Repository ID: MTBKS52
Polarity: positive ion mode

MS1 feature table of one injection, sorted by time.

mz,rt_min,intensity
269.156,1.79,4.1e0
190.073,1.80,2.9e1
130.970,1.81,3.0e1
179.061,1.82,5.1e0
245.067,1.83,2.0e1
186.961,1.84,1.4e1
158.010,1.84,9.1e0
145.013,1.85,1.5e1
275.566,1.86,2.1e1
114.969,1.86,1.0e1
131.032,1.86,5.1e0
189.954,1.87,2.8e1
524.204,1.87,2.1e1
124.044,1.88,8.6e0
219.048,1.89,1.7e1
269.571,1.89,1.0e1
130.967,1.91,3.2e1
205.039,1.92,4.4e1
189.129,1.92,1.9e1
219.052,1.95,1.4e1
213.142,1.95,6.1e0
130.965,1.96,2.4e1
145.926,1.96,7.5e0
206.100,1.97,6.1e0
114.069,1.98,6.1e0
247.132,1.99,1.9e1
128.956,2.00,3.2e1
236.937,2.00,7.1e0
122.028,2.02,5.1e0
182.076,2.03,1.1e1
276.156,2.04,1.6e1
474.215,2.04,1.6e1
643.147,2.04,5.1e0
145.052,2.05,7.1e0
112.014,2.05,5.1e0
421.137,2.06,7.1e0
129.107,2.07,5.1e0
142.964,2.08,7.1e0
241.161,2.09,3.2e1
128.951,2.10,4.0e1
241.155,2.10,2.4e1
114.974,2.10,1.2e1
278.117,2.10,7.5e0
100.508,2.10,5.1e0
124.954,2.11,3.0e0
347.092,2.12,7.1e0
157.026,2.13,5.1e0
424.115,2.16,6.1e0
100.514,2.16,7.1e0
117.932,2.16,6.1e0
123.043,2.16,6.1e0
364.052,2.17,1.3e1
156.965,2.18,5.1e0
481.115,2.19,2.5e1
115.968,2.19,7.8e0
113.966,2.20,4.3e1
186.962,2.21,2.1e1
208.063,2.21,7.1e0
281.061,2.21,6.3e0
173.079,2.22,3.6e1
186.957,2.22,2.0e1
204.011,2.22,8.1e0
143.036,2.22,4.3e0
158.003,2.26,1.7e1
115.964,2.27,8.1e0
132.101,2.28,8.1e0
117.930,2.28,6.1e0
182.083,2.28,6.1e0
128.953,2.29,3.5e1
187.957,2.30,4.6e0
104.107,2.30,3.0e0
293.108,2.31,8.1e0
346.200,2.33,1.1e1
171.150,2.33,5.1e0
149.948,2.33,4.1e0
381.195,2.33,3.0e0
147.090,2.34,3.0e0
268.099,2.35,1.0e1
157.997,2.36,1.5e1
334.161,2.36,7.1e0
172.004,2.36,4.3e0
186.958,2.37,2.7e1
158.003,2.37,1.6e1
114.976,2.37,1.4e1
145.934,2.38,1.3e1
111.022,2.38,1.7e1
175.059,2.39,3.0e0
250.094,2.40,6.1e0
112.017,2.40,6.1e0
116.069,2.40,4.1e0
321.091,2.41,2.5e1
535.137,2.41,2.2e1
145.928,2.41,1.2e1
162.025,2.41,6.1e0
103.078,2.42,5.1e0
128.954,2.43,4.1e1
187.060,2.43,1.8e1
120.084,2.43,9.1e0
130.006,2.44,9.1e0
130.968,2.44,4.4e1
169.052,2.44,3.1e1
163.097,2.44,3.0e0
476.170,2.44,3.0e0
179.057,2.45,1.0e1
100.510,2.45,7.1e0
479.144,2.45,3.0e0
158.006,2.46,1.9e1
281.115,2.46,6.6e0
116.069,2.46,4.1e0
123.046,2.46,3.0e0
402.016,2.46,3.0e0
115.965,2.47,8.1e0
117.936,2.48,9.1e0
143.959,2.48,8.1e0
110.021,2.48,6.1e0
307.075,2.49,8.1e0
127.976,2.50,5.1e0
219.972,2.51,4.3e1
189.955,2.52,2.7e1
113.003,2.52,1.1e1
102.090,2.54,4.1e0
149.064,2.55,2.9e1
168.088,2.55,1.5e1
107.050,2.55,8.6e0
131.978,2.55,4.1e0
446.248,2.55,5.1e0
114.073,2.56,5.1e0
188.038,2.57,2.4e1
401.988,2.57,3.0e0
102.016,2.58,7.1e0
373.195,2.58,4.1e0
100.507,2.59,6.1e0
111.023,2.60,2.2e1
154.965,2.60,6.1e0
338.103,2.60,2.5e1
111.019,2.60,2.0e1
143.960,2.60,6.1e0
222.081,2.60,5.1e0
110.020,2.61,1.7e1
158.002,2.62,2.0e1
102.020,2.62,8.1e0
145.929,2.63,1.2e1
424.153,2.64,4.6e0
385.115,2.65,1.7e1
157.136,2.65,1.5e1
132.103,2.65,7.1e0
124.959,2.65,4.1e0
303.879,2.65,4.1e0
261.044,2.66,2.4e1
116.068,2.66,5.1e0
112.022,2.66,5.1e0
100.509,2.66,8.1e0
110.015,2.66,6.1e0
332.176,2.66,4.1e0
172.011,2.66,3.0e0
128.952,2.67,2.8e1
165.056,2.67,1.5e1
449.218,2.67,5.1e0
111.023,2.68,1.6e1
114.974,2.69,1.1e1
169.977,2.69,7.1e0
126.957,2.69,6.1e0
154.968,2.70,5.1e0
117.932,2.70,4.1e0
435.220,2.70,4.1e0
202.110,2.71,3.5e1
158.004,2.71,1.7e1
112.013,2.71,8.1e0
156.968,2.71,8.1e0
130.008,2.72,1.1e1
143.960,2.72,9.1e0
179.059,2.72,5.1e0
173.131,2.73,2.1e1
251.080,2.73,8.1e0
128.956,2.74,3.5e1
186.956,2.74,3.1e1
111.018,2.75,1.7e1
145.931,2.75,1.1e1
228.132,2.75,6.1e0
102.009,2.75,4.1e0
569.266,2.76,3.0e0
241.886,2.77,4.1e0
231.976,2.77,9.1e0
405.154,2.78,2.0e1
516.224,2.78,1.5e1
406.140,2.78,5.1e0
163.102,2.78,4.1e0
186.957,2.80,2.7e1
182.983,2.82,1.2e1
171.989,2.82,7.1e0
149.952,2.82,5.7e0
208.941,2.82,5.1e0
177.051,2.83,6.1e0
157.137,2.84,6.9e0
132.104,2.86,2.0e1
143.116,2.87,1.1e1
110.020,2.87,1.0e1
235.150,2.90,2.9e1
156.963,2.90,4.9e0
247.135,2.92,2.4e1
229.155,2.92,1.8e1
114.968,2.92,1.3e1
135.103,2.93,2.9e1
110.020,2.93,9.1e0
158.005,2.94,1.6e1
302.205,2.95,8.8e0
130.006,2.96,1.0e1
117.937,2.96,1.0e1
102.021,2.96,7.1e0
185.167,2.96,4.1e0
169.057,2.96,3.0e0
300.199,2.97,6.6e0
114.081,2.97,5.1e0
205.052,2.98,1.9e1
102.021,2.99,7.1e0
159.971,3.00,1.1e1
146.060,3.01,5.1e0
277.109,3.02,3.1e1
231.038,3.04,5.5e0
584.212,3.04,7.1e0
260.181,3.04,4.1e0
115.968,3.05,1.0e1
112.017,3.07,1.2e1
290.173,3.07,5.1e0
361.203,3.07,4.1e0
141.959,3.08,3.7e1
232.177,3.08,1.0e1
110.028,3.08,6.1e0
143.962,3.09,1.1e1
200.002,3.10,4.1e0
112.961,3.10,8.4e0
158.006,3.11,1.9e1
116.071,3.12,1.2e1
186.960,3.13,3.6e1
100.511,3.13,1.1e1
107.048,3.13,3.0e0
130.012,3.14,7.1e0
450.197,3.15,2.4e1
117.937,3.15,8.1e0
141.963,3.18,3.1e1
146.062,3.19,1.5e1
223.109,3.20,2.6e1
263.143,3.20,2.4e1
321.159,3.20,1.6e1
156.966,3.20,7.1e0
206.105,3.20,2.3e1
100.507,3.20,1.0e1
110.019,3.20,9.1e0
595.220,3.20,7.1e0
191.096,3.20,6.1e0
594.196,3.21,1.8e1
143.964,3.21,9.1e0
165.057,3.22,1.7e1
611.128,3.22,4.5e0
295.163,3.23,3.2e1
109.031,3.23,6.1e0
237.123,3.25,3.3e1
563.227,3.26,1.7e1
159.967,3.26,1.2e1
115.072,3.26,6.1e0
115.966,3.26,1.2e1
130.006,3.26,4.1e0
149.033,3.26,3.3e0
338.092,3.29,2.3e1
158.002,3.29,1.9e1
114.972,3.29,1.1e1
494.180,3.30,1.5e1
420.138,3.31,1.6e1
145.927,3.31,9.1e0
100.513,3.31,7.8e0
102.012,3.31,7.1e0
112.960,3.32,1.0e1
301.204,3.32,3.4e0
568.314,3.34,1.3e1
154.991,3.34,9.2e0
171.991,3.35,7.1e0
149.946,3.35,5.1e0
319.133,3.37,1.2e1
303.880,3.38,5.1e0
111.023,3.39,2.2e1
114.975,3.39,1.3e1
599.167,3.40,2.2e1
102.016,3.40,1.1e1
128.954,3.41,4.1e1
149.951,3.42,7.1e0
259.107,3.44,6.1e0
143.967,3.44,4.5e0
303.149,3.45,2.7e1
140.954,3.45,4.1e0
156.978,3.45,3.0e0
182.983,3.46,1.1e1
431.260,3.46,5.1e0
693.091,3.47,3.2e1
169.980,3.47,8.5e0
158.001,3.48,1.8e1
130.013,3.48,5.1e0
139.990,3.48,7.6e0
344.185,3.49,1.3e1
100.009,3.50,3.0e0
110.020,3.51,1.1e1
154.990,3.51,7.1e0
128.954,3.52,3.9e1
112.957,3.52,9.1e0
145.932,3.53,1.6e1
100.513,3.53,7.1e0
130.972,3.53,4.4e1
117.934,3.53,7.1e0
347.134,3.54,3.6e1
127.074,3.55,2.1e1
182.958,3.55,7.1e0
162.022,3.55,5.1e0
530.249,3.58,7.8e0
102.013,3.59,6.1e0
597.134,3.60,2.5e1
694.084,3.60,1.6e1
115.961,3.60,1.0e1
579.130,3.61,4.2e1
158.004,3.62,2.1e1
112.019,3.62,1.3e1
144.984,3.62,6.1e0
142.969,3.62,5.1e0
141.960,3.64,2.7e1
130.160,3.64,1.4e1
114.967,3.64,1.0e1
110.022,3.64,9.1e0
437.169,3.64,9.1e0
145.934,3.64,1.3e1
169.979,3.64,1.1e1
114.972,3.65,1.0e1
565.149,3.66,1.1e1
393.152,3.67,6.1e0
212.171,3.68,1.2e1
147.041,3.69,2.1e1
358.207,3.69,1.1e1
436.175,3.70,3.1e1
102.008,3.70,4.1e0
402.167,3.71,1.3e1
101.508,3.71,3.0e0
111.020,3.72,2.8e1
110.018,3.72,1.2e1
115.967,3.72,1.1e1
169.979,3.74,1.2e1
223.064,3.75,3.1e0
186.958,3.76,3.4e1
452.160,3.76,1.1e1
743.206,3.77,2.1e1
102.006,3.77,9.0e0
100.510,3.77,8.1e0
447.083,3.78,4.1e0
457.127,3.78,4.1e0
614.159,3.79,3.3e1
159.963,3.79,9.1e0
680.074,3.80,3.4e1
1215.217,3.80,1.9e1
102.090,3.80,5.1e0
579.136,3.81,4.2e1
318.209,3.81,2.2e1
619.108,3.81,1.1e1
339.556,3.81,1.0e1
263.143,3.81,1.0e1
568.093,3.81,4.1e0
130.054,3.81,4.1e0
393.218,3.83,3.6e1
372.227,3.84,1.0e1
145.932,3.84,9.4e0
317.551,3.85,6.1e0
635.072,3.86,2.7e1
112.961,3.86,1.2e1
171.127,3.86,1.0e1
619.093,3.86,1.9e1
171.998,3.86,1.3e1
158.004,3.87,1.5e1
288.190,3.87,1.5e1
302.200,3.87,1.3e1
130.008,3.87,7.1e0
341.145,3.89,3.2e1
345.027,3.89,1.1e1
672.051,3.90,3.0e0
615.597,3.92,3.2e1
665.559,3.92,9.1e0
114.072,3.92,4.1e0
545.045,3.92,3.8e1
649.126,3.92,2.4e1
645.149,3.92,1.8e1
1277.221,3.93,2.7e1
635.117,3.93,2.0e1
515.135,3.94,4.3e1
111.980,3.95,1.1e1
177.056,3.96,1.0e1
141.957,3.97,3.0e1
156.972,3.97,1.0e1
102.013,3.97,6.1e0
128.953,3.98,4.2e1
182.974,3.98,1.0e1
141.960,3.99,3.6e1
227.091,3.99,1.4e1
100.514,3.99,6.3e0
207.137,4.01,2.2e1
209.156,4.02,2.3e1
580.149,4.02,7.1e0
